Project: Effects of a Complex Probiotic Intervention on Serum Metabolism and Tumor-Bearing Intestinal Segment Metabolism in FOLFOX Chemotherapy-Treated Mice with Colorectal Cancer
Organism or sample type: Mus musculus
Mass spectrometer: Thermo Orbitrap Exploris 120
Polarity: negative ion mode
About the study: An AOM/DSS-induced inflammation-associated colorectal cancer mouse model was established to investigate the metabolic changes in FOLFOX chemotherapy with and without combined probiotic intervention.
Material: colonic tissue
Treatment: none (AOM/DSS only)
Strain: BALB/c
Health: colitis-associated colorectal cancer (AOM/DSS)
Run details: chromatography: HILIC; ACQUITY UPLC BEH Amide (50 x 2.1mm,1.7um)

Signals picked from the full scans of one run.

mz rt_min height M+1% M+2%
661.040 3.56 1.4e5 - -
511.028 3.56 1.1e5 - -
289.039 3.56 1.1e5 - -
489.047 3.56 9.9e4 - -
595.010 3.56 9.3e4 - -
513.008 3.56 8.6e4 - -
519.016 3.56 7.5e4 - -
102.056 3.57 2.6e5 - -
142.998 3.57 1.8e5 - -
347.022 3.57 1.3e5 - -
220.944 3.57 1.3e5 - -
476.047 3.57 8.9e4 - -
346.053 3.57 8.3e4 - -
677.013 3.57 8.2e4 - -
245.113 3.58 3.1e5 - -
259.104 3.58 2.9e5 - -
249.955 3.58 7.7e4 - -
405.973 3.58 7.6e4 - -
262.954 3.59 4.5e5 7 -
218.066 3.59 2.3e5 - -
308.098 3.59 1.5e5 - -
429.934 3.59 8.2e4 - -
197.033 3.61 7.9e5 - -
442.934 3.61 9.4e4 - -
231.042 3.61 8.2e4 - -
211.083 3.61 7.8e4 - -
145.050 3.62 2.7e5 - -
172.957 3.62 2.6e5 - -
188.067 3.62 2.1e5 - -
245.077 3.62 8.8e4 - -
189.012 3.63 5.4e5 - -
186.038 3.63 2.4e5 - -
154.947 3.63 2.1e5 - -
265.020 3.63 1.3e5 - -
360.931 3.63 9.8e4 - -
231.098 3.64 3.5e5 - -
236.004 3.64 2.3e5 - -
381.007 3.64 2.3e5 - -
235.953 3.64 2.0e5 - -
77.054 3.64 1.8e5 - -
244.166 3.64 1.5e5 - -
213.048 3.64 1.4e5 - -
131.034 3.65 3.6e5 - -
365.030 3.65 3.4e5 22 -
221.003 3.65 2.2e5 - -
282.957 3.65 1.9e5 - -
368.008 3.65 1.4e5 - -
201.996 3.65 1.2e5 - -
278.000 3.65 1.0e5 - -
120.038 3.65 7.8e4 - -
255.107 3.65 7.7e4 - -
298.930 3.65 7.7e4 - -
73.029 3.66 1.1e6 - -
188.056 3.66 6.8e5 - -
283.028 3.66 5.1e5 16 -
99.008 3.66 3.8e5 - -
324.050 3.66 2.7e5 - -
299.005 3.66 2.3e5 - -
76.039 3.66 2.2e5 - -
264.024 3.66 1.8e5 - -
346.029 3.66 1.4e5 - -
120.029 3.66 1.2e5 - -
383.982 3.66 9.8e4 - -
450.010 3.66 9.2e4 - -
286.007 3.66 8.0e4 - -
278.928 3.66 7.9e4 - -
215.032 3.67 7.2e5 - -
367.104 3.67 4.7e5 - -
359.118 3.67 4.3e5 - -
193.035 3.67 4.0e5 - -
266.999 3.67 1.2e5 - -
225.060 3.67 8.6e4 - -
282.034 3.67 8.5e4 - -
200.032 3.69 7.3e5 - -
311.108 3.69 5.8e5 - -
298.113 3.69 5.2e5 11 -
399.003 3.69 3.0e5 - -
562.124 3.69 2.9e5 - -
496.095 3.69 2.9e5 - -
362.084 3.69 2.3e5 - -
483.096 3.69 2.1e5 - -
504.082 3.69 2.1e5 - -
127.051 3.69 1.9e5 - -
502.103 3.69 1.6e5 - -
586.085 3.69 1.4e5 - -
414.977 3.69 1.3e5 - -
125.900 3.69 1.2e5 - -
578.099 3.69 1.2e5 - -
520.056 3.69 1.1e5 - -
481.006 3.69 1.1e5 - -
232.045 3.69 1.0e5 - -
356.993 3.69 1.0e5 - -
473.237 3.69 1.0e5 - -
165.040 3.69 9.7e4 - -
602.058 3.69 8.5e4 - -
218.139 3.69 8.3e4 - -
622.132 3.69 7.8e4 - -
428.107 3.70 9.8e5 - -
595.199 3.70 6.8e5 - -
414.092 3.70 6.1e5 12 -
657.198 3.70 5.8e5 53 -
293.175 3.70 5.2e5 18 -
420.100 3.70 4.2e5 - -
402.163 3.70 3.9e5 - -
400.097 3.70 3.6e5 - -
197.021 3.70 3.4e5 - -
576.192 3.70 3.4e5 - -
318.095 3.70 3.2e5 - -
317.001 3.70 3.2e5 - -
737.223 3.70 3.0e5 - -
338.097 3.70 2.9e5 - -
739.201 3.70 2.8e5 - -
154.062 3.70 2.8e5 - -
677.202 3.70 2.7e5 - -
274.990 3.70 2.7e5 - -
458.126 3.70 2.6e5 - -
279.024 3.70 2.3e5 - -
401.092 3.70 2.3e5 - -
256.095 3.70 2.2e5 - -
195.050 3.70 2.0e5 - -
671.194 3.70 1.9e5 - -
255.983 3.70 1.8e5 - -
693.176 3.70 1.7e5 - -
474.104 3.70 1.7e5 - -
113.035 3.70 1.7e5 - -
484.166 3.70 1.7e5 - -
152.995 3.70 1.6e5 - -
192.988 3.70 1.5e5 - -
457.134 3.70 1.5e5 - -
267.024 3.70 1.4e5 - -
234.998 3.70 1.3e5 - -
518.077 3.70 1.2e5 - -
361.136 3.70 1.1e5 - -
361.027 3.70 1.0e5 - -
521.127 3.70 9.2e4 - -
292.071 3.70 8.7e4 - -
482.100 3.70 8.2e4 - -
299.016 3.70 8.1e4 - -
349.027 3.70 7.9e4 - -
559.201 3.71 4.3e5 - -
211.996 3.71 3.9e5 - -
354.071 3.71 3.2e5 - -
436.074 3.71 2.7e5 - -
272.085 3.71 1.6e5 - -
388.147 3.71 1.6e5 - -
114.019 3.71 1.6e5 - -
623.194 3.71 1.5e5 - -
540.129 3.71 1.3e5 - -
556.106 3.71 1.1e5 - -
256.980 3.71 9.5e4 - -
332.975 3.71 8.9e4 - -
565.099 3.71 8.6e4 - -
231.060 3.71 8.5e4 - -
210.053 3.72 7.9e5 - -
228.063 3.72 7.2e5 - -
216.023 3.72 2.9e5 - -
123.902 3.72 2.6e5 - -
284.089 3.72 2.0e5 - -
130.050 3.72 1.4e5 - -
305.074 3.72 1.4e5 - -
384.103 3.72 1.4e5 - -
431.142 3.72 1.2e5 - -
220.982 3.72 1.2e5 - -
181.985 3.72 1.0e5 - -
448.095 3.72 8.7e4 - -
301.032 3.72 7.5e4 - -
147.029 3.73 4.2e5 - -
253.049 3.73 1.8e5 - -
160.025 3.73 1.6e5 - -
78.959 3.73 1.4e5 - -
209.045 3.73 1.2e5 - -
267.071 3.73 9.1e4 - -
275.031 3.73 8.7e4 - -
378.053 3.74 5.9e5 8 10
471.150 3.74 4.1e5 - -
217.046 3.74 4.0e5 - -
425.129 3.74 3.0e5 - -
507.132 3.74 1.9e5 - -
394.027 3.74 1.7e5 - -
460.057 3.74 1.5e5 - -
416.009 3.74 8.3e4 - -
299.025 3.75 8.2e5 - -
451.085 3.75 5.0e5 - -
403.147 3.75 3.6e5 - -
411.078 3.75 2.3e5 - -
487.069 3.75 2.0e5 - -
236.029 3.75 1.7e5 - -
135.980 3.75 1.7e5 - -
620.120 3.75 1.7e5 - -
261.072 3.75 1.5e5 - -
312.025 3.75 1.5e5 - -
334.006 3.75 1.4e5 - -
467.058 3.75 1.2e5 - -
409.161 3.75 1.1e5 - -
227.043 3.75 9.8e4 - -
594.164 3.75 7.7e4 - -
389.131 3.75 7.6e4 - -
128.035 3.76 9.3e5 5 -
405.064 3.76 7.1e5 15 -
102.056 3.76 5.8e5 - -
331.054 3.76 4.4e5 - -
389.096 3.76 4.2e5 - -
574.100 3.76 2.8e5 - -
399.056 3.76 2.8e5 32 -
234.062 3.76 2.6e5 - -
327.107 3.76 2.6e5 - -
421.038 3.76 2.5e5 - -
134.049 3.76 2.4e5 - -
184.001 3.76 2.4e5 - -
552.118 3.76 2.0e5 - -
468.060 3.76 1.9e5 - -
596.083 3.76 1.8e5 - -
107.066 3.76 1.7e5 - -
246.996 3.76 1.5e5 - -
503.042 3.76 1.4e5 - -
590.073 3.76 1.4e5 - -
558.132 3.76 1.3e5 - -
580.114 3.76 1.3e5 - -
316.053 3.76 1.2e5 - -
245.970 3.76 1.2e5 - -
230.066 3.76 1.2e5 - -
314.096 3.76 1.2e5 - -
490.043 3.76 1.2e5 - -
568.091 3.76 1.1e5 - -
612.055 3.76 8.7e4 - -
427.052 3.76 7.8e4 - -
506.016 3.76 7.5e4 - -
237.036 3.78 9.7e5 - -
266.004 3.78 8.6e5 7 6
343.075 3.78 8.3e5 - -
228.048 3.78 6.8e5 8 -
359.043 3.78 6.7e5 13 -
353.036 3.78 5.2e5 - -
375.017 3.78 4.5e5 - -
365.057 3.78 4.2e5 - -
381.030 3.78 3.1e5 - -
272.017 3.78 3.1e5 - -
304.060 3.78 2.9e5 - -
151.056 3.78 2.8e5 - -
528.081 3.78 2.7e5 - -
228.036 3.78 2.4e5 - -
422.040 3.78 1.9e5 - -
534.093 3.78 1.9e5 - -
457.021 3.78 1.9e5 - -
550.064 3.78 1.9e5 - -
244.013 3.78 1.8e5 - -
506.099 3.78 1.8e5 - -
444.022 3.78 1.7e5 - -
512.112 3.78 1.6e5 - -
259.018 3.78 1.5e5 - -
438.013 3.78 1.5e5 - -
287.985 3.78 1.5e5 - -
544.053 3.78 1.5e5 - -
349.089 3.78 1.3e5 - -
441.047 3.78 1.3e5 - -
522.071 3.78 1.3e5 - -
244.022 3.78 1.3e5 - -
147.042 3.78 1.2e5 - -
463.033 3.78 1.2e5 - -
428.054 3.78 1.1e5 - -
459.995 3.78 1.0e5 - -
556.075 3.78 9.0e4 - -
566.036 3.78 8.9e4 - -
293.098 3.78 7.9e4 - -
324.092 3.78 7.9e4 - -
450.035 3.78 7.8e4 - -
390.991 3.78 7.6e4 - -
234.050 3.78 7.5e4 - -
613.058 3.78 7.4e4 - -
256.044 3.79 5.3e5 - -
332.033 3.79 4.8e5 11 -
253.004 3.79 4.5e5 - -
241.011 3.79 3.8e5 - -
348.007 3.79 2.9e5 - -
268.978 3.79 2.2e5 - -
414.035 3.79 1.6e5 - -
335.007 3.79 1.6e5 - -
338.047 3.79 1.6e5 - -
310.038 3.79 1.5e5 - -
326.015 3.79 1.1e5 - -
350.981 3.79 1.1e5 - -
404.103 3.79 1.1e5 - -
281.978 3.79 9.7e4 - -
387.999 3.79 9.6e4 - -
392.041 3.79 9.4e4 - -
408.018 3.79 9.0e4 - -
290.023 3.79 8.6e4 - -
305.996 3.79 8.5e4 - -
372.025 3.79 8.4e4 - -
303.959 3.79 7.7e4 - -
331.043 3.80 2.5e5 - -
229.011 3.80 2.4e5 - -
430.009 3.80 9.3e4 - -
354.020 3.80 8.5e4 - -
388.108 3.81 2.4e5 - -
325.113 3.81 9.4e4 - -
196.985 3.82 1.0e6 - -
236.987 3.82 8.2e5 - -
376.974 3.82 7.6e5 - -
203.030 3.82 5.7e5 - -
378.973 3.82 5.3e5 - -
301.064 3.82 4.2e5 - -
390.951 3.82 3.7e5 - -
136.964 3.82 3.3e5 - -
214.995 3.82 3.2e5 - -
522.031 3.82 2.9e5 - -
508.015 3.82 2.8e5 - -
247.093 3.82 2.3e5 - -
458.978 3.82 2.3e5 - -
544.013 3.82 2.2e5 32 -
300.048 3.82 2.2e5 14 61
314.964 3.82 2.0e5 - -
235.991 3.82 1.9e5 - -
524.027 3.82 1.7e5 - -
82.954 3.82 1.3e5 - -
512.011 3.82 1.3e5 - -
307.078 3.82 1.2e5 - -
327.001 3.82 9.3e4 - -
270.001 3.82 9.2e4 - -
273.037 3.83 5.5e5 - -
382.099 3.83 5.1e5 - -
323.046 3.83 1.9e5 - -
345.029 3.83 1.2e5 - -
339.020 3.83 9.4e4 - -
361.003 3.83 9.1e4 - -
418.968 3.83 7.6e4 - -
217.007 3.84 1.1e6 5 -
115.003 3.84 1.1e6 5 -
287.049 3.84 6.8e5 9 -
251.988 3.84 6.3e5 - -
154.012 3.84 3.7e5 - -
214.033 3.84 3.2e5 - -
346.986 3.84 1.3e5 - -
288.032 3.84 1.1e5 - -
303.023 3.84 1.0e5 - -
236.014 3.86 1.0e6 6 -
318.017 3.86 3.6e5 - -
217.991 3.86 3.3e5 - -
333.991 3.86 2.5e5 - -
309.030 3.86 2.3e5 - -
238.988 3.86 2.2e5 - -
214.020 3.86 1.8e5 - -
331.012 3.86 1.6e5 - -
318.058 3.86 1.5e5 - -
400.020 3.86 1.4e5 - -
415.994 3.86 1.3e5 - -
336.966 3.86 1.1e5 - -
325.005 3.86 1.1e5 - -
273.970 3.86 1.0e5 - -
254.963 3.86 1.0e5 - -
229.998 3.86 9.0e4 - -
240.035 3.86 9.0e4 - -
296.023 3.86 8.0e4 - -
378.026 3.86 7.9e4 - -
190.035 3.86 7.7e4 - -
312.000 3.86 7.5e4 - -
300.084 3.87 7.7e5 - -
226.048 3.87 7.4e5 - -
322.066 3.87 2.4e5 - -
303.059 3.87 1.7e5 - -
404.069 3.87 1.5e5 - -
133.007 3.87 1.3e5 - -
133.020 3.87 1.3e5 - -
320.993 3.87 1.1e5 - -
247.970 3.87 1.0e5 - -
133.009 3.87 9.5e4 - -
217.082 3.88 7.7e5 - -
254.014 3.89 8.8e5 - -
219.999 3.89 5.3e5 - -
346.055 3.89 2.9e5 12 -
302.001 3.89 2.6e5 - -
317.975 3.89 2.0e5 - -
162.939 3.89 1.2e5 - -
247.989 3.89 1.2e5 - -
258.046 3.89 1.1e5 - -
375.017 3.89 1.1e5 - -
235.973 3.89 1.0e5 - -
386.032 3.89 9.6e4 - -
240.870 3.91 2.7e5 - -
238.869 3.91 2.1e5 - -
234.871 3.91 1.7e5 - -
237.870 3.91 1.7e5 - -
353.036 3.91 1.6e5 - -
463.008 3.91 1.2e5 - -
236.870 3.91 1.1e5 - -
242.872 3.91 1.0e5 - -
239.871 3.91 9.5e4 - -
244.007 3.91 8.1e4 - -
233.077 3.92 7.3e5 8 -
308.055 3.92 2.6e5 - -
255.059 3.92 1.5e5 - -
344.957 3.92 1.3e5 - -
274.104 3.93 3.9e5 - -
203.067 3.93 2.7e5 - -
202.026 3.93 1.6e5 - -
328.058 3.93 1.3e5 - -
173.104 3.93 1.3e5 - -
226.996 3.93 1.2e5 - -
298.930 3.93 1.1e5 - -
280.020 3.94 5.5e5 - -
